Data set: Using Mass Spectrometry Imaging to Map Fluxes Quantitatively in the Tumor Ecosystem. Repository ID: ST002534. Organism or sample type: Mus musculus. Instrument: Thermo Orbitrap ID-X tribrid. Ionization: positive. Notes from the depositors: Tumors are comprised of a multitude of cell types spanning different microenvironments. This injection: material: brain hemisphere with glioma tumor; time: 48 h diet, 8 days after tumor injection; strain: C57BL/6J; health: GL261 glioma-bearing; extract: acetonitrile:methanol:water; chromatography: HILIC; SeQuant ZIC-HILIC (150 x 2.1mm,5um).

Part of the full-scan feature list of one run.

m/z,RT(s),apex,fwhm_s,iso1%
176.971,316,1.1e4,9,-
109.076,316,8.4e3,9,-
344.091,316,8.3e3,8,-
87.044,316,5.1e3,9,-
110.071,316,4.6e3,25,-
118.065,318,4.2e4,15,-
229.155,318,2.2e4,13,-
86.060,318,1.6e4,31,-
166.057,320,3.5e4,7,-
162.130,320,2.5e4,15,-
84.081,320,1.8e4,8,-
162.096,321,4.4e4,11,-
162.124,321,3.9e4,13,-
162.127,321,3.6e4,11,-
392.112,321,1.9e4,9,-
92.057,321,1.9e4,6,-
102.090,323,4.2e4,11,-
85.028,323,3.9e4,11,-
103.038,323,3.7e4,13,-
332.075,323,2.7e4,15,-
114.065,323,1.9e4,9,-
147.042,323,1.8e4,18,-
121.086,323,1.4e4,30,-
121.065,323,1.1e4,15,-
114.066,325,5.6e4,81,-
248.113,325,3.4e4,11,-
247.165,325,2.3e4,11,-
161.495,325,1.9e4,11,-
116.143,325,1.9e4,11,-
162.732,325,1.9e4,17,-
137.060,325,1.8e4,13,-
101.060,327,5.4e4,7,-
88.112,327,4.1e4,9,-
229.118,327,2.9e4,17,-
162.137,327,2.9e4,17,-
103.955,327,2.3e4,19,-
123.964,329,4.3e4,9,-
144.066,329,3.8e4,9,-
393.329,329,3.7e4,43,68
162.139,329,2.4e4,11,-
